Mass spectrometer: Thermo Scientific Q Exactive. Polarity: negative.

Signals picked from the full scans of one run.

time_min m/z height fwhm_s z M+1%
4.28 131.050 7.0e4 6 - -
4.28 173.118 6.7e4 9 - -
4.28 295.227 6.1e4 9 - -
4.28 250.072 6.0e4 6 - -
4.28 276.978 5.9e4 10 - -
4.28 185.039 5.8e4 7 - -
4.28 112.077 5.7e4 6 - -
4.28 180.030 5.6e4 16 - -
4.28 309.170 4.8e4 22 - -
4.28 213.015 4.5e4 24 - -
4.28 167.071 4.5e4 19 - -
4.28 325.184 4.5e4 16 - -
4.28 328.168 4.4e4 6 - -
4.28 134.036 4.4e4 16 - -
4.30 162.019 3.3e5 7 - -
4.30 271.228 3.0e5 6 - -
4.30 84.020 2.7e5 6 - -
4.30 92.928 2.5e5 9 - -
4.30 149.024 2.1e5 19 - -
4.30 213.149 1.9e5 6 - -
4.30 227.028 1.8e5 6 - -
4.30 199.134 1.7e5 7 - -
4.30 349.086 1.7e5 6 - -
4.30 185.118 1.6e5 7 - -
4.30 189.067 1.5e5 12 - -
4.30 311.140 1.4e5 4 - -
4.30 141.092 1.4e5 7 - -
4.30 409.092 1.2e5 4 - -
4.30 98.949 1.2e5 10 - -
4.30 315.196 1.2e5 4 - -
4.30 112.040 1.1e5 6 - -
4.30 514.284 1.0e5 6 - -
4.30 163.015 9.2e4 9 - -
4.30 96.970 8.9e4 9 - -
4.30 201.113 8.8e4 10 - -
4.30 88.004 8.7e4 19 - -
4.30 122.976 8.6e4 26 - -
4.30 168.030 8.5e4 14 - -
4.30 311.223 8.4e4 6 - -
4.30 227.165 8.4e4 7 - -
4.30 176.035 8.0e4 10 - -
4.30 94.030 7.8e4 28 - -
4.30 178.051 7.2e4 9 - -
4.30 159.102 7.0e4 7 - -
4.30 185.082 6.6e4 17 - -
4.30 167.046 6.5e4 10 - -
4.30 139.076 6.5e4 26 - -
4.30 187.097 6.1e4 13 - -
4.30 194.045 6.0e4 6 - -
4.30 175.051 5.7e4 6 - -
4.30 142.051 5.6e4 10 - -
4.30 123.045 5.6e4 22 - -
4.30 114.019 5.4e4 34 - -
4.30 177.030 5.4e4 10 - -
4.30 240.028 5.4e4 6 - -
4.30 119.025 5.4e4 9 - -
4.30 227.129 5.3e4 10 - -
4.30 112.015 5.2e4 19 - -
4.30 198.113 5.0e4 6 - -
4.30 191.047 4.8e4 7 - -
4.30 117.046 4.6e4 17 - -
4.30 170.082 4.1e4 17 - -
4.30 113.061 3.9e4 16 - -
4.30 91.055 3.8e4 19 - -
4.30 327.181 3.8e4 19 - -
4.30 127.040 3.8e4 25 - -
4.33 183.066 4.2e5 26 1 8
4.33 156.030 4.0e5 9 - -
4.33 279.098 3.4e5 6 - -
4.33 85.029 3.1e5 13 - -
4.33 214.072 3.0e5 6 - -
4.33 218.093 2.7e5 14 - -
4.33 255.171 2.5e5 6 - -
4.33 195.088 2.3e5 6 - -
4.33 196.061 2.3e5 6 - -
4.33 98.025 2.1e5 38 - -
4.33 373.115 2.0e5 4 - -
4.33 161.035 2.0e5 12 - -
4.33 150.056 1.9e5 10 - -
4.33 233.002 1.8e5 6 - -
4.33 766.539 1.7e5 4 1 51
4.33 330.109 1.2e5 6 - -
4.33 203.046 1.1e5 10 - -
4.33 157.087 9.8e4 22 - -
4.33 122.025 9.7e4 12 - -
4.33 185.035 8.5e4 9 - -
4.33 125.035 8.1e4 6 - -
4.33 126.019 7.7e4 12 - -
4.33 211.134 7.2e4 7 - -
4.33 127.076 7.0e4 9 - -
4.33 178.014 6.7e4 19 - -
4.33 134.894 6.5e4 12 - -
4.33 139.015 5.9e4 22 - -
4.33 233.057 5.5e4 4 - -
4.33 351.219 5.4e4 10 - -
4.33 120.056 4.8e4 41 - -
4.33 189.030 4.5e4 14 - -
4.35 267.090 3.8e5 7 - -
4.35 154.051 3.2e5 6 - -
4.35 165.078 2.4e5 7 - -
4.35 170.046 2.4e5 6 - -
4.35 140.035 2.2e5 10 - -
4.35 124.040 2.1e5 6 - -
4.35 215.015 1.5e5 10 - -
4.35 137.083 7.8e4 6 - -
4.35 261.034 6.7e4 9 - -
4.35 324.135 5.1e4 12 - -
4.35 231.041 4.6e4 10 - -
4.35 217.012 4.6e4 13 - -
4.35 137.035 4.1e4 16 - -
4.35 99.045 3.9e4 17 - -
4.38 263.115 1.3e5 6 - -
4.38 297.134 6.1e4 9 - -
4.38 118.004 5.1e4 192 - -
4.40 197.093 4.0e4 59 - -
4.42 194.906 9.5e4 37 - -
4.42 333.109 5.5e4 12 - -
4.42 194.940 5.3e4 42 - -
4.45 336.898 1.0e5 39 - -
4.45 232.924 5.1e4 36 - -
4.45 255.089 4.7e4 7 - -
4.50 86.025 1.7e5 132 - -
4.50 96.009 7.1e4 122 - -
4.50 868.606 6.4e4 9 1 49
4.50 870.585 4.8e4 9 1 59
4.50 146.908 4.3e4 15 - -
4.52 168.056 8.5e4 22 - -
4.55 94.951 7.8e4 13 - -
4.55 840.575 4.6e4 7 1 57
4.57 187.051 2.2e5 10 1 11
4.57 158.126 5.3e4 36 - -
4.57 83.036 4.8e4 7 - -
4.57 295.086 4.6e4 12 - -
4.60 154.947 3.3e5 49 - -
4.60 96.977 2.1e5 46 - -
4.60 258.921 1.6e5 46 - -
4.60 120.016 1.2e5 75 1 12
4.60 166.983 1.1e5 50 - -
4.60 200.056 6.2e4 10 - -
4.60 263.052 6.0e4 15 - -
4.60 174.954 4.6e4 46 - -
4.60 236.033 4.2e4 10 - -
4.60 119.035 4.0e4 27 - -
4.60 137.027 3.9e4 52 - -
4.62 181.062 3.7e5 9 1 9
4.62 95.980 3.1e5 75 - -
4.62 276.931 1.1e5 46 - -
4.62 78.986 1.0e5 10 - -
4.62 222.990 7.8e4 46 - -
4.62 121.083 5.0e4 6 - -
4.62 96.985 4.9e4 72 - -
4.62 188.905 4.3e4 53 - -
4.62 257.925 4.2e4 45 - -
4.62 298.913 4.2e4 43 - -
4.65 77.969 4.4e4 74 - -
4.67 94.951 1.0e5 38 - -
4.67 146.082 4.8e4 10 - -
4.70 134.973 5.9e4 48 - -
4.72 100.985 5.8e4 48 - -
4.75 300.968 7.0e4 70 - -
4.77 173.957 7.5e4 48 - -
4.77 278.000 5.7e4 36 - -
4.80 235.953 2.6e5 34 - -
4.80 212.068 7.0e4 85 - -
4.80 156.991 4.8e4 73 - -
4.82 196.994 2.3e5 48 - -
4.82 176.983 5.3e4 50 - -
4.87 135.031 6.1e4 53 - -
4.89 95.010 8.4e4 33 - -
4.92 124.051 2.0e5 12 - -
4.92 221.104 9.7e4 61 - -
4.92 173.091 5.3e4 46 - -
4.92 221.030 4.3e4 49 - -
4.97 159.009 7.0e4 46 - -
5.02 158.126 5.2e4 30 - -
5.02 115.003 4.9e4 61 - -
5.02 147.032 4.1e4 70 - -
5.04 205.062 1.9e5 10 1 12
5.04 105.989 4.5e4 151 - -
5.07 109.040 2.3e5 37 1 7
5.07 209.045 2.2e5 45 1 11
5.07 193.071 6.8e4 16 - -
5.07 180.041 3.8e4 86 - -
5.09 147.066 9.5e4 45 - -
5.09 94.951 8.2e4 18 - -
5.12 146.966 1.4e5 42 - -
5.12 136.040 1.2e5 19 - -
5.12 207.088 4.5e4 16 - -
5.14 247.120 6.9e4 22 - -
5.14 74.962 5.0e4 18 - -
5.14 168.066 4.2e4 43 - -
5.17 119.947 1.5e5 21 - -
5.22 210.931 2.3e5 22 - -
5.22 286.912 5.5e4 16 - -
5.22 121.944 4.9e4 22 - -
5.24 250.981 1.7e5 18 - -
5.24 209.934 6.1e4 24 - -
5.24 149.043 5.0e4 82 - -
5.24 242.176 4.5e4 39 - -
5.27 312.908 1.3e5 22 1 18
